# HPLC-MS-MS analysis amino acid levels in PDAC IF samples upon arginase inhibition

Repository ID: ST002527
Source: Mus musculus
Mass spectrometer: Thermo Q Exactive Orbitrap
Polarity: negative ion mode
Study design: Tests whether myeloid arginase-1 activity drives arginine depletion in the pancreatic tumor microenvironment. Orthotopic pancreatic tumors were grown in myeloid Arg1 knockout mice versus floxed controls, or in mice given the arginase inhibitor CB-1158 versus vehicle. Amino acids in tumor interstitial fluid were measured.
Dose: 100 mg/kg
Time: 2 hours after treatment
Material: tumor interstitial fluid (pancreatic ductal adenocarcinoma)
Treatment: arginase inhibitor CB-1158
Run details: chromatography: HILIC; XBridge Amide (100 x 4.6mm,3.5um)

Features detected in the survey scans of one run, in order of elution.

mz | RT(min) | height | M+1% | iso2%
365.037 | 6.05 | 3.7e4 | - | -
147.045 | 6.05 | 3.6e4 | - | -
400.307 | 6.05 | 3.0e4 | - | -
280.132 | 6.05 | 2.9e4 | - | -
146.986 | 6.05 | 2.9e4 | - | -
157.014 | 6.05 | 2.7e4 | - | -
480.310 | 6.08 | 3.8e5 | 29 | -
219.015 | 6.08 | 3.0e5 | - | -
200.129 | 6.08 | 2.2e5 | 10 | -
293.055 | 6.08 | 1.1e5 | - | -
172.958 | 6.08 | 1.0e5 | - | -
186.056 | 6.08 | 9.7e4 | - | -
339.072 | 6.08 | 8.0e4 | - | -
199.019 | 6.08 | 7.0e4 | - | -
141.012 | 6.08 | 5.7e4 | - | -
374.146 | 6.08 | 4.8e4 | - | -
300.200 | 6.08 | 3.2e4 | - | -
320.175 | 6.08 | 2.9e4 | - | -
211.001 | 6.08 | 2.8e4 | - | -
132.954 | 6.08 | 2.6e4 | - | -
176.072 | 6.10 | 4.1e4 | - | -
112.922 | 6.10 | 4.1e4 | - | -
466.331 | 6.10 | 3.7e4 | - | -
284.056 | 6.10 | 3.4e4 | - | -
191.108 | 6.10 | 3.1e4 | - | -
359.292 | 6.10 | 2.9e4 | - | -
233.019 | 6.10 | 2.8e4 | - | -
143.992 | 6.10 | 2.3e4 | - | -
434.267 | 6.10 | 2.2e4 | - | -
208.999 | 6.10 | 2.2e4 | - | -
129.014 | 6.10 | 1.9e4 | - | -
165.056 | 6.12 | 4.1e5 | 10 | -
347.026 | 6.12 | 2.5e5 | 14 | -
476.279 | 6.12 | 2.3e5 | 25 | -
478.294 | 6.12 | 2.0e5 | 30 | -
197.022 | 6.12 | 1.9e5 | - | -
211.134 | 6.12 | 1.6e5 | 13 | -
161.046 | 6.12 | 1.5e5 | - | -
298.185 | 6.12 | 7.4e4 | - | -
221.067 | 6.12 | 6.9e4 | - | -
308.100 | 6.12 | 4.8e4 | - | -
375.185 | 6.12 | 3.4e4 | - | -
235.997 | 6.12 | 3.1e4 | - | -
233.041 | 6.12 | 3.1e4 | - | -
174.013 | 6.12 | 2.8e4 | - | -
233.042 | 6.12 | 2.8e4 | - | -
97.041 | 6.12 | 2.4e4 | - | -
122.072 | 6.12 | 2.3e4 | - | -
385.000 | 6.12 | 1.8e4 | - | -
369.229 | 6.15 | 7.0e5 | 19 | -
452.279 | 6.15 | 5.1e5 | 20 | -
185.075 | 6.15 | 1.7e5 | - | -
371.157 | 6.15 | 1.4e5 | 14 | -
438.300 | 6.15 | 7.6e4 | - | -
405.205 | 6.15 | 6.7e4 | - | -
208.994 | 6.15 | 5.4e4 | - | -
243.124 | 6.15 | 4.8e4 | - | -
149.025 | 6.15 | 4.4e4 | - | -
299.223 | 6.15 | 3.9e4 | - | -
140.972 | 6.15 | 2.4e4 | - | -
367.213 | 6.15 | 2.3e4 | - | -
353.234 | 6.17 | 7.0e5 | 21 | -
157.087 | 6.17 | 5.7e5 | 9 | -
179.035 | 6.17 | 2.8e5 | 14 | -
198.114 | 6.17 | 2.5e5 | - | -
178.067 | 6.17 | 2.5e5 | - | -
357.141 | 6.17 | 2.3e5 | 20 | 13
125.900 | 6.17 | 7.6e4 | - | -
415.140 | 6.17 | 4.3e4 | - | -
257.078 | 6.17 | 4.1e4 | - | -
289.165 | 6.17 | 4.1e4 | - | -
331.104 | 6.17 | 3.0e4 | - | -
295.046 | 6.20 | 1.6e5 | 12 | -
147.066 | 6.20 | 1.5e5 | - | -
228.160 | 6.20 | 1.4e5 | - | -
229.144 | 6.20 | 1.2e5 | - | -
185.082 | 6.20 | 8.1e4 | - | -
156.998 | 6.20 | 7.1e4 | - | -
136.040 | 6.20 | 5.9e4 | - | -
287.089 | 6.20 | 5.5e4 | - | -
185.004 | 6.20 | 3.8e4 | - | -
203.033 | 6.20 | 3.7e4 | - | -
377.270 | 6.20 | 3.2e4 | - | -
193.072 | 6.20 | 3.2e4 | - | -
231.124 | 6.20 | 3.2e4 | - | -
119.032 | 6.20 | 2.8e4 | - | -
336.971 | 6.20 | 2.7e4 | - | -
127.051 | 6.20 | 2.7e4 | - | -
209.067 | 6.20 | 2.3e4 | - | -
159.992 | 6.20 | 2.1e4 | - | -
187.002 | 6.20 | 1.8e4 | - | -
309.207 | 6.22 | 1.3e5 | - | -
183.007 | 6.22 | 1.0e5 | - | -
304.079 | 6.22 | 9.0e4 | - | -
150.056 | 6.22 | 8.8e4 | - | -
151.051 | 6.22 | 8.3e4 | - | -
159.030 | 6.22 | 7.2e4 | - | -
141.012 | 6.22 | 6.4e4 | - | -
60.020 | 6.22 | 5.4e4 | - | -
211.073 | 6.22 | 4.9e4 | - | -
219.007 | 6.22 | 4.1e4 | - | -
363.120 | 6.22 | 3.3e4 | - | -
272.169 | 6.22 | 3.0e4 | - | -
112.986 | 6.25 | 1.6e5 | - | -
151.040 | 6.25 | 1.2e5 | - | -
353.111 | 6.25 | 1.1e5 | - | -
297.207 | 6.25 | 8.1e4 | - | -
287.002 | 6.25 | 6.0e4 | - | -
215.825 | 6.25 | 5.6e4 | - | -
361.203 | 6.25 | 5.0e4 | - | -
199.098 | 6.25 | 4.5e4 | - | -
281.944 | 6.25 | 3.7e4 | - | -
212.987 | 6.25 | 3.6e4 | - | -
200.003 | 6.25 | 2.7e4 | - | -
119.025 | 6.25 | 2.4e4 | - | -
100.004 | 6.27 | 2.7e5 | - | -
285.036 | 6.27 | 2.2e5 | - | -
208.996 | 6.27 | 1.9e5 | - | -
273.053 | 6.27 | 1.3e5 | - | -
213.826 | 6.27 | 9.2e4 | - | -
111.566 | 6.27 | 9.0e4 | - | -
110.478 | 6.27 | 9.0e4 | - | -
208.978 | 6.27 | 6.8e4 | - | -
211.827 | 6.27 | 6.4e4 | - | -
184.953 | 6.27 | 5.9e4 | - | -
173.046 | 6.27 | 5.7e4 | - | -
136.878 | 6.27 | 5.5e4 | - | -
138.876 | 6.27 | 5.2e4 | - | -
154.849 | 6.27 | 5.0e4 | - | -
124.999 | 6.27 | 4.4e4 | - | -
152.852 | 6.27 | 4.2e4 | - | -
342.095 | 6.27 | 3.7e4 | - | -
116.934 | 6.27 | 3.5e4 | - | -
140.035 | 6.27 | 3.0e4 | - | -
193.023 | 6.29 | 2.8e5 | - | -
148.994 | 6.29 | 9.7e4 | - | -
168.979 | 6.29 | 7.0e4 | - | -
305.088 | 6.29 | 6.5e4 | - | -
91.055 | 6.29 | 6.3e4 | - | -
254.919 | 6.29 | 5.4e4 | - | -
254.947 | 6.29 | 4.7e4 | - | -
160.922 | 6.29 | 4.0e4 | - | -
182.825 | 6.29 | 3.7e4 | - | -
204.067 | 6.32 | 6.6e5 | 13 | -
112.017 | 6.32 | 5.4e5 | - | -
192.944 | 6.32 | 2.9e5 | - | -
190.946 | 6.32 | 2.8e5 | - | -
146.997 | 6.32 | 2.6e5 | - | -
263.059 | 6.32 | 2.5e5 | - | -
285.207 | 6.32 | 2.1e5 | - | -
295.192 | 6.32 | 1.9e5 | - | -
329.137 | 6.32 | 1.1e5 | - | -
110.476 | 6.32 | 1.0e5 | - | -
111.568 | 6.32 | 9.7e4 | - | -
186.114 | 6.32 | 8.3e4 | - | -
371.244 | 6.32 | 7.5e4 | - | -
285.111 | 6.32 | 6.5e4 | - | -
269.009 | 6.32 | 5.4e4 | - | -
111.263 | 6.32 | 5.1e4 | - | -
171.848 | 6.32 | 4.3e4 | - | -
279.946 | 6.32 | 4.0e4 | - | -
110.777 | 6.32 | 4.0e4 | - | -
236.093 | 6.34 | 3.9e5 | 19 | -
189.004 | 6.34 | 2.6e5 | - | -
173.118 | 6.34 | 2.1e5 | - | -
316.019 | 6.34 | 1.8e5 | - | -
318.017 | 6.34 | 1.6e5 | - | -
487.148 | 6.34 | 1.5e5 | 21 | -
224.763 | 6.34 | 1.5e5 | - | -
178.815 | 6.34 | 1.2e5 | - | -
268.739 | 6.34 | 9.9e4 | - | -
140.987 | 6.34 | 9.8e4 | - | -
174.056 | 6.34 | 8.6e4 | - | -
161.009 | 6.34 | 6.5e4 | - | -
273.171 | 6.34 | 6.4e4 | - | -
228.954 | 6.34 | 6.2e4 | - | -
264.742 | 6.34 | 4.8e4 | - | -
451.170 | 6.34 | 4.2e4 | - | -
348.149 | 6.34 | 4.1e4 | - | -
126.056 | 6.34 | 3.5e4 | - | -
155.072 | 6.34 | 3.1e4 | - | -
141.056 | 6.34 | 2.7e4 | - | -
295.228 | 6.34 | 2.4e4 | - | -
261.044 | 6.36 | 7.6e5 | 12 | -
136.892 | 6.36 | 4.1e5 | - | -
283.192 | 6.36 | 3.0e5 | 15 | -
178.844 | 6.36 | 2.9e5 | - | -
180.842 | 6.36 | 2.9e5 | - | -
222.765 | 6.36 | 1.9e5 | - | -
111.052 | 6.36 | 1.8e5 | - | -
165.019 | 6.36 | 1.8e5 | - | -
169.850 | 6.36 | 1.5e5 | - | -
467.302 | 6.36 | 1.4e5 | 39 | -
266.741 | 6.36 | 1.1e5 | - | -
135.895 | 6.36 | 1.1e5 | - | -
311.187 | 6.36 | 1.1e5 | - | -
140.919 | 6.36 | 1.0e5 | - | -
167.852 | 6.36 | 9.6e4 | - | -
111.062 | 6.36 | 8.6e4 | - | -
255.965 | 6.36 | 8.2e4 | - | -
